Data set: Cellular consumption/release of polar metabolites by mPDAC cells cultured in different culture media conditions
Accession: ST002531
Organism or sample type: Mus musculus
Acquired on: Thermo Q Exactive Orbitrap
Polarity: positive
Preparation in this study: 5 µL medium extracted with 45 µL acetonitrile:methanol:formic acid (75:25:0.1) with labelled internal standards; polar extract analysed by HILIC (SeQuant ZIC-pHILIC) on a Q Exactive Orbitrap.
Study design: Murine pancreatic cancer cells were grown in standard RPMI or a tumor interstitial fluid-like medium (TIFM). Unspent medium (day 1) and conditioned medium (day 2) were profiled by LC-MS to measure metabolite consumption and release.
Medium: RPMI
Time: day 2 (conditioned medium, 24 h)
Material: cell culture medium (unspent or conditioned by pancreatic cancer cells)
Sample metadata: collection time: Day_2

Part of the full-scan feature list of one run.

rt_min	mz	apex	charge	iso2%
9.15	338.051	1.0e5	-	-
9.15	721.055	9.7e4	-	-
9.15	553.060	8.0e4	-	-
9.15	448.051	5.1e4	-	-
9.15	501.054	5.0e4	-	-
9.15	871.078	4.9e4	-	-
9.15	551.063	4.9e4	-	-
9.17	552.061	6.7e4	-	-
9.17	876.071	6.5e4	1	-
9.17	605.063	5.9e4	1	86
9.17	446.054	5.4e4	-	-
9.17	177.044	4.5e4	-	-
9.21	722.017	1.2e5	-	-
9.21	380.049	1.2e5	-	-
9.21	724.014	5.9e4	-	-
9.23	247.141	3.2e5	-	-
9.23	280.166	1.9e5	-	-
9.23	135.067	1.3e5	-	-
9.23	179.104	1.1e5	-	-
9.23	238.119	1.0e5	-	-
9.23	264.160	5.8e4	-	-
9.25	227.125	5.2e5	-	-
9.25	212.113	4.7e5	-	-
9.25	301.075	4.3e5	-	-
9.25	212.087	2.3e5	-	-
9.25	271.142	1.6e5	-	-
9.25	308.092	1.5e5	-	-
9.25	347.213	1.2e5	-	-
9.25	406.986	1.0e5	-	-
9.25	422.104	8.9e4	-	-
9.25	280.154	7.8e4	-	-
9.27	136.079	4.2e5	-	-
9.27	254.116	3.2e5	-	-
9.27	300.120	2.4e5	-	-
9.27	285.169	2.0e5	-	-
9.27	236.105	1.4e5	-	-
9.27	310.311	1.2e5	-	-
9.27	139.087	1.1e5	-	-
9.27	245.083	1.1e5	-	-
9.27	159.611	9.4e4	-	-
9.27	153.078	6.5e4	-	-
9.27	196.081	6.1e4	-	-
9.27	304.076	4.3e4	-	-
9.29	209.073	1.5e5	-	-
9.29	80.948	1.5e5	-	-
9.29	129.104	1.3e5	-	-
9.29	229.200	1.1e5	-	-
9.29	158.101	1.0e5	-	-
9.29	212.128	1.0e5	-	-
9.29	193.095	9.5e4	-	-
9.29	310.171	9.4e4	-	-
9.29	198.113	9.3e4	-	-
9.31	278.124	5.9e5	-	-
9.31	82.053	2.5e5	-	-
9.31	259.141	1.7e5	-	-
9.31	77.070	1.5e5	-	-
9.31	295.114	1.3e5	-	-
9.31	252.109	1.1e5	-	-
9.31	257.169	9.7e4	-	-
9.31	482.406	9.0e4	-	-
9.31	228.123	8.7e4	-	-
9.31	320.967	8.3e4	-	-
9.33	304.047	2.1e5	-	-
9.33	331.154	2.0e5	-	-
9.33	204.056	1.8e5	-	-
9.33	149.115	1.8e5	-	-
9.33	123.076	1.7e5	-	-
9.33	164.030	1.5e5	-	-
9.33	494.080	1.4e5	-	-
9.33	225.124	8.6e4	-	-
9.34	156.057	5.4e5	-	-
9.34	162.089	5.2e5	-	-
9.34	121.063	2.6e5	-	-
9.34	86.066	2.0e5	-	-
9.34	268.104	1.9e5	-	-
9.34	488.179	1.8e5	-	-
9.34	195.088	1.6e5	-	-
9.34	308.116	1.5e5	-	-
9.34	130.098	1.2e5	-	-
9.34	213.160	8.3e4	-	-
9.36	264.054	4.6e5	-	-
9.36	106.069	2.4e5	-	-
9.36	159.545	2.2e5	-	-
9.36	173.137	1.7e5	-	-
9.36	301.286	1.6e5	-	-
9.36	384.322	1.4e5	-	-
9.36	139.018	1.3e5	-	-
9.36	200.041	1.3e5	-	-
9.36	100.112	1.2e5	-	-
9.36	360.177	1.1e5	-	-
9.36	103.087	7.0e4	-	-
9.38	164.102	4.6e5	-	-
9.38	95.061	3.3e5	-	-
9.38	638.193	3.0e5	-	-
9.38	212.085	2.5e5	-	-
9.38	201.137	2.3e5	-	-
9.38	138.067	2.1e5	-	-
9.38	120.072	1.7e5	-	-
9.38	238.181	1.5e5	-	-
9.38	85.058	1.4e5	-	-
9.38	181.091	1.3e5	-	-
9.38	308.029	1.2e5	-	-
9.38	638.341	8.7e4	-	-
9.40	82.053	5.7e5	-	-
9.40	248.124	3.6e5	-	-
9.40	662.502	2.2e5	-	-
9.40	164.092	1.6e5	-	-
9.40	150.113	1.5e5	-	-
9.40	104.427	9.3e4	-	-
9.42	391.285	2.2e5	-	-
9.42	324.150	1.6e5	-	-
9.42	149.337	1.6e5	-	-
9.42	307.114	1.5e5	-	-
9.42	224.317	1.5e5	-	-
9.42	145.050	1.4e5	-	-
9.42	303.074	1.4e5	-	-
9.42	155.107	1.2e5	-	-
9.42	332.186	1.2e5	-	-
9.42	85.261	1.0e5	-	-
9.42	75.805	1.0e5	-	-
9.44	156.094	5.8e5	-	-
9.44	424.102	3.5e5	-	-
9.44	300.169	3.1e5	-	-
9.44	181.100	3.0e5	-	-
9.44	156.064	3.0e5	-	-
9.44	156.027	2.1e5	-	-
9.44	384.586	2.1e5	-	-
9.44	437.019	1.7e5	-	-
9.44	139.050	1.5e5	-	-
9.44	318.971	1.4e5	-	-
9.44	73.611	1.4e5	-	-
9.44	72.699	1.2e5	-	-
9.44	130.864	1.1e5	-	-
9.44	89.217	1.0e5	-	-
9.44	117.451	8.8e4	-	-
9.46	156.098	4.7e5	-	-
9.46	186.107	3.7e5	-	-
9.46	638.204	3.0e5	-	-
9.46	865.303	2.5e5	-	-
9.46	446.160	2.3e5	-	-
9.46	136.043	2.3e5	-	-
9.46	424.008	2.0e5	-	-
9.46	162.118	1.8e5	-	-
9.46	98.800	1.7e5	-	-
9.46	80.151	1.4e5	-	-
9.46	90.042	1.2e5	-	-
9.46	93.455	1.1e5	-	-
9.48	320.167	5.5e5	-	-
9.48	184.079	5.0e5	-	-
9.48	344.115	4.9e5	-	-
9.48	310.208	3.6e5	-	-
9.48	156.103	2.4e5	-	-
9.48	392.167	2.1e5	-	-
9.48	168.139	1.6e5	-	-
9.50	282.065	4.9e5	-	-
9.50	159.549	4.6e5	-	-
9.50	323.154	3.6e5	-	-
9.50	292.134	3.3e5	-	-
9.50	113.198	2.7e5	-	-
9.50	225.087	2.3e5	-	-
9.50	236.099	2.2e5	-	-
9.50	336.088	2.1e5	-	-
9.50	267.135	2.0e5	-	-
9.50	294.449	1.9e5	-	-
9.50	163.108	1.6e5	-	-
9.50	112.087	1.4e5	-	-
9.50	341.050	1.4e5	-	-
9.50	85.189	1.1e5	-	-
9.50	109.254	1.0e5	-	-
9.52	362.084	3.9e5	-	-
9.52	191.111	3.8e5	-	-
9.52	280.093	3.5e5	-	-
9.52	242.144	3.1e5	-	-
9.52	369.115	3.0e5	-	-
9.52	212.106	2.7e5	-	-
9.52	168.096	2.4e5	-	-
9.52	144.066	2.2e5	-	-
9.52	384.581	1.6e5	-	-
9.52	88.801	1.5e5	-	-
9.52	81.207	1.4e5	-	-
9.52	74.852	1.3e5	-	-
9.52	276.075	1.2e5	-	-
9.52	96.144	1.1e5	-	-
9.54	454.187	5.2e5	-	-
9.54	320.115	4.3e5	-	-
9.54	92.062	3.6e5	-	-
9.54	116.071	3.5e5	-	-
9.54	469.811	2.2e5	-	-
9.54	135.096	1.8e5	-	-
9.54	224.298	1.8e5	-	-
9.54	360.178	1.7e5	-	-
9.54	109.809	1.5e5	-	-
9.54	205.906	1.4e5	-	-
9.54	90.092	1.3e5	-	-
9.54	79.115	1.1e5	-	-
9.56	424.073	4.4e5	-	-
9.56	500.179	3.6e5	-	-
9.56	335.068	3.0e5	-	-
9.56	263.124	3.0e5	-	-
9.56	267.143	2.8e5	-	-
9.56	407.076	2.1e5	-	-
9.56	90.458	1.6e5	-	-
9.56	340.986	1.5e5	-	-
9.56	238.181	1.5e5	-	-
9.56	115.969	1.4e5	-	-
9.58	331.112	4.6e5	-	-
9.58	270.166	3.3e5	-	-
9.58	210.043	2.6e5	-	-
9.58	199.101	2.6e5	-	-
9.58	370.198	2.6e5	-	-
9.58	315.159	2.3e5	-	-
9.58	144.157	1.8e5	-	-
9.58	256.783	1.8e5	-	-
9.58	271.402	1.7e5	-	-
9.58	77.281	1.7e5	-	-
9.58	139.018	1.6e5	-	-
9.58	115.961	1.6e5	-	-
9.58	188.474	1.6e5	-	-
9.58	71.804	1.3e5	-	-
9.58	98.002	1.2e5	-	-
9.60	392.106	4.6e5	-	-
9.60	214.100	4.1e5	-	-
9.60	497.179	2.5e5	-	-
9.62	385.004	4.5e5	-	-
9.62	132.056	3.9e5	-	-
9.62	229.130	3.2e5	-	-
9.62	212.106	3.0e5	-	-
9.62	135.073	2.3e5	-	-
9.62	299.115	1.6e5	-	-
9.62	74.219	1.5e5	-	-
9.62	163.108	1.2e5	-	-
9.64	131.082	3.0e5	-	-
9.64	139.098	2.3e5	-	-
9.66	260.173	5.1e5	-	-
9.66	383.117	4.4e5	-	-
9.66	185.132	3.8e5	-	-
9.66	281.031	2.7e5	-	-
9.66	257.150	1.9e5	-	-
9.66	189.124	1.4e5	-	-
9.68	306.031	5.0e5	-	-
9.68	397.123	3.8e5	-	-
9.68	292.152	3.4e5	-	-
9.68	244.087	3.2e5	-	-
9.68	495.077	2.8e5	-	-
9.68	204.118	2.7e5	-	-
9.68	400.245	1.9e5	-	-
9.68	199.181	1.8e5	-	-
9.68	173.137	1.7e5	-	-
9.70	469.080	3.3e5	-	-
9.70	212.113	2.7e5	-	-
9.70	169.134	2.6e5	-	-
9.70	209.073	2.4e5	-	-
9.72	385.151	4.9e5	-	-
9.74	123.886	1.7e5	-	-
9.74	115.944	1.6e5	-	-
9.76	130.041	5.6e5	-	-
9.76	162.562	2.2e5	-	-
9.76	85.191	2.1e5	-	-
9.76	224.316	2.1e5	-	-
9.76	88.810	1.6e5	-	-
9.78	151.048	5.7e5	-	-
9.78	152.032	4.7e5	-	-
9.78	191.041	4.4e5	-	-
9.78	424.000	3.1e5	-	-
9.80	315.128	6.3e5	-	-
9.80	159.492	4.5e5	-	-
9.80	85.179	3.4e5	-	-
9.80	74.197	2.6e5	-	-
9.80	75.486	2.3e5	-	-
9.82	662.512	5.1e5	-	-
9.82	74.024	4.9e5	-	-
9.82	147.113	4.6e5	-	-
9.82	586.851	4.2e5	-	-
9.82	89.217	4.0e5	-	-
9.82	341.049	3.9e5	-	-
9.82	753.773	3.5e5	-	-
9.82	301.950	3.2e5	-	-
9.82	395.817	3.1e5	-	-
9.82	360.171	3.0e5	-	-
9.82	117.451	2.8e5	-	-
9.82	78.099	2.7e5	-	-
9.84	152.082	4.7e5	-	-
9.84	149.337	4.5e5	-	-
9.84	197.555	4.3e5	-	-
9.84	469.815	4.2e5	-	-
9.84	136.105	4.0e5	-	-
9.84	384.583	3.8e5	-	-
9.84	152.109	3.7e5	-	-
9.84	294.443	3.6e5	-	-
9.84	115.618	3.5e5	-	-
9.84	85.052	3.4e5	-	-
9.84	121.900	3.2e5	-	-
9.84	158.611	2.9e5	-	-
9.84	113.827	2.9e5	-	-
9.84	86.032	2.8e5	-	-
9.84	82.646	2.8e5	-	-
9.84	81.207	2.5e5	-	-
9.84	109.253	2.5e5	-	-
9.85	865.308	6.1e5	-	-
9.85	159.612	5.8e5	-	-
9.85	120.102	4.3e5	-	-
9.85	167.680	4.0e5	-	-
9.85	98.793	3.9e5	-	-
9.85	94.786	3.7e5	-	-
9.85	107.608	3.7e5	-	-
9.85	437.021	3.7e5	-	-
9.85	168.775	3.6e5	-	-
9.85	188.445	3.6e5	-	-
9.85	146.713	3.5e5	-	-
9.85	245.196	3.4e5	-	-
9.85	85.261	3.4e5	-	-
9.85	162.562	3.3e5	-	-
9.85	104.427	3.0e5	-	-
9.85	119.328	2.9e5	-	-
9.85	144.157	2.9e5	-	-
9.85	98.002	2.9e5	-	-
9.85	312.402	2.8e5	-	-
9.85	121.251	2.6e5	-	-
9.85	85.157	2.5e5	-	-
9.85	125.920	2.4e5	-	-
9.85	90.042	2.1e5	-	-
9.87	662.501	6.4e5	-	-
9.87	424.005	6.4e5	-	-
9.87	159.609	5.8e5	-	-
9.87	294.448	5.4e5	-	-
9.87	159.494	4.4e5	-	-
9.87	216.328	4.4e5	-	-
9.87	128.709	4.3e5	-	-
9.87	188.475	4.0e5	-	-
9.87	184.731	4.0e5	-	-
9.87	232.648	3.8e5	-	-
9.87	586.862	3.7e5	-	-
9.87	159.556	3.6e5	-	-
9.87	256.782	3.6e5	-	-
9.87	255.203	3.5e5	-	-
9.87	155.740	3.2e5	-	-
9.87	79.115	3.2e5	-	-
9.87	142.305	3.1e5	-	-
9.87	165.625	3.1e5	-	-
9.87	329.140	3.0e5	-	-
9.87	506.433	3.0e5	-	-
9.87	97.533	2.9e5	-	-
9.87	119.963	2.9e5	-	-
9.87	102.889	2.8e5	-	-
9.87	93.018	2.6e5	-	-
9.87	87.603	2.4e5	-	-
9.87	73.610	2.3e5	-	-
9.87	96.144	2.2e5	-	-
9.87	141.668	2.0e5	-	-
9.89	135.072	5.4e5	-	-
9.89	75.032	4.3e5	-	-
9.89	411.561	4.3e5	-	-
9.89	138.001	4.2e5	-	-
9.89	425.096	4.2e5	-	-
9.89	153.100	4.1e5	-	-
9.89	92.482	4.0e5	-	-
9.89	74.199	4.0e5	-	-
9.89	250.888	3.8e5	-	-
9.89	115.952	3.7e5	-	-
9.89	753.909	3.7e5	-	-
9.89	264.963	3.5e5	-	-
9.89	152.945	3.3e5	-	-
9.89	211.764	3.2e5	-	-
9.89	275.096	3.1e5	-	-
9.89	98.800	2.9e5	-	-
9.89	133.820	2.7e5	-	-
9.89	99.431	2.6e5	-	-
9.89	113.241	2.5e5	-	-
9.91	150.087	4.9e5	-	-
9.91	469.808	3.9e5	-	-
9.91	350.412	3.8e5	-	-
9.91	192.273	3.4e5	-	-
9.91	237.908	3.1e5	-	-
9.91	287.220	3.1e5	-	-
9.91	271.363	2.9e5	-	-
9.91	150.225	2.7e5	-	-
9.91	130.864	2.7e5	-	-
9.91	80.150	2.3e5	-	-
9.91	72.399	2.1e5	-	-
9.93	523.455	4.2e5	-	-
9.93	125.071	3.6e5	-	-
9.93	133.074	3.3e5	-	-
9.93	109.809	3.2e5	-	-
9.93	108.151	2.7e5	-	-
9.95	92.482	3.0e5	-	-
9.97	115.963	3.7e5	-	-
9.97	127.087	3.0e5	-	-
9.97	877.383	2.1e5	-	-
9.99	257.045	6.2e5	-	-
9.99	87.055	4.3e5	-	-
9.99	113.071	3.1e5	-	-
9.99	209.171	2.1e5	-	-
10.01	128.023	3.2e5	-	-
10.01	225.054	3.0e5	-	-
10.01	517.118	2.8e5	-	-
10.01	535.065	2.4e5	-	-
10.01	178.123	2.2e5	-	-
10.01	185.093	2.1e5	-	-
10.01	318.130	2.1e5	-	-
10.01	279.027	1.2e5	-	-
